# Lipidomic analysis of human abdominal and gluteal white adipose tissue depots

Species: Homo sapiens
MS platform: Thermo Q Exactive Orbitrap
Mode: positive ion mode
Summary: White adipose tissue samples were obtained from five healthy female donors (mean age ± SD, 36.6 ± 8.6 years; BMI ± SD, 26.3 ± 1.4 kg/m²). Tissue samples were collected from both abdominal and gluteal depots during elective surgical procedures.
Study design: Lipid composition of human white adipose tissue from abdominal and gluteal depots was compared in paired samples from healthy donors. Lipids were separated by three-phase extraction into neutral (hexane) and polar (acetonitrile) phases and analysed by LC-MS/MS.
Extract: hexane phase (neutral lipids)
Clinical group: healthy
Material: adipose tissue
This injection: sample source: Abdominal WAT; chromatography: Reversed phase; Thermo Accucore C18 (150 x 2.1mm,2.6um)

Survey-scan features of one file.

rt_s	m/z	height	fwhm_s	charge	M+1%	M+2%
1998	436.8795	3.5e4	22	-	-	-
1998	726.6595	3.1e4	30	-	-	-
1998	264.9672	2.9e4	44	-	-	-
1998	496.8233	2.9e4	81	-	-	-
1998	373.9689	2.9e4	19	-	-	-
2000	403.8328	5.8e4	68	-	-	-
2000	659.7517	4.3e4	41	-	-	-
2000	376.8717	3.8e4	60	-	-	-
2000	436.9294	3.4e4	55	-	-	-
2000	338.9244	3.2e4	44	-	-	-
2000	316.9292	3.0e4	41	-	-	-
2000	838.7496	2.9e4	68	-	-	-
2000	371.8658	2.6e4	16	-	-	-
2003	292.9427	6.0e4	71	-	-	-
2003	313.9111	5.1e4	44	-	-	-
2003	700.2431	3.6e4	11	-	-	-
2003	266.9279	3.1e4	44	-	-	-
2006	615.8928	4.3e4	52	-	-	-
2006	459.8475	3.6e4	63	-	-	-
2006	369.2643	3.0e4	36	-	-	-
2006	396.3676	3.0e4	19	-	-	-
2009	437.9132	3.1e4	30	-	-	-
2009	293.1740	2.7e4	41	-	-	-
2009	504.3912	2.7e4	33	-	-	-
2009	379.9374	2.7e4	30	-	-	-
2011	486.8083	4.6e4	73	-	-	-
2011	456.9439	4.3e4	60	-	-	-
2011	260.0019	3.5e4	63	-	-	-
2011	684.7536	3.5e4	65	-	-	-
2011	284.9387	3.5e4	60	-	-	-
2011	335.0332	3.3e4	65	-	-	-
2011	776.6417	2.7e4	14	-	-	-
2011	351.8964	2.6e4	30	-	-	-
2014	445.9606	4.4e4	73	-	-	-
2014	735.2636	4.2e4	49	-	-	-
2014	527.8345	3.6e4	68	-	-	-
2014	292.9863	3.5e4	76	-	-	-
2014	315.9086	3.4e4	60	-	-	-
2017	370.9154	4.3e4	89	-	-	-
2017	616.7668	3.2e4	46	-	-	-
2017	519.9048	3.1e4	35	-	-	-
2020	542.8231	4.2e4	70	-	-	-
2020	768.6346	2.8e4	46	-	-	-
2020	578.5232	2.6e4	11	-	-	-
2020	288.2903	2.4e4	24	-	-	-
2025	316.2124	2.8e4	89	-	-	-
2025	295.1909	2.8e4	46	-	-	-
2025	406.9366	2.7e4	27	-	-	-
2025	585.5298	2.6e4	27	-	-	-
2028	546.8658	4.2e4	68	-	-	-
2030	325.9173	3.3e4	52	-	-	-
2033	637.4044	3.6e4	73	-	-	-
2033	737.6141	3.4e4	103	-	-	-
2033	300.2538	3.1e4	41	-	-	-
2033	666.9218	2.7e4	19	-	-	-
2033	391.9197	2.6e4	75	-	-	-
2033	426.9296	2.5e4	38	-	-	-
2036	347.8992	4.1e4	92	-	-	-
2041	479.2625	3.5e4	59	-	-	-
2041	552.3946	2.9e4	33	-	-	-
2041	664.4585	2.7e4	35	-	-	-
2041	336.1292	2.3e4	11	-	-	-
2044	659.9192	3.2e4	22	-	-	-
2044	363.8311	3.2e4	92	-	-	-
2044	504.3913	2.8e4	48	-	-	-
2047	271.1543	2.6e4	14	-	-	-
2049	708.6459	3.1e4	30	-	-	-
2049	684.8132	3.0e4	43	-	-	-
2049	342.2641	2.6e4	40	-	-	-
2052	907.7793	3.0e4	30	-	-	-
2052	331.0027	3.0e4	43	-	-	-
2052	452.2347	2.8e4	27	-	-	-
2052	920.8263	2.5e4	22	-	-	-
2055	287.1487	3.0e4	24	-	-	-
2058	414.8072	2.8e4	46	-	-	-
2058	769.7126	2.7e4	16	-	-	-
2058	513.3412	2.6e4	32	-	-	-
2060	332.9922	2.8e4	70	-	-	-
2060	571.7867	2.6e4	41	-	-	-
2066	671.5664	3.1e4	27	-	-	-
2066	354.8857	2.6e4	16	-	-	-
2068	482.7961	2.9e4	21	-	-	-
2071	599.3815	3.7e4	13	-	-	-
2074	372.0664	2.6e4	13	-	-	-
2074	317.9061	2.4e4	29	-	-	-
2076	696.4394	3.9e4	37	-	-	-
2076	557.3675	2.5e4	16	-	-	-
2076	338.9114	2.5e4	19	-	-	-
2079	572.4894	2.9e4	35	-	-	-
2081	738.6615	2.9e4	24	-	-	-
2081	735.4628	2.7e4	16	-	-	-
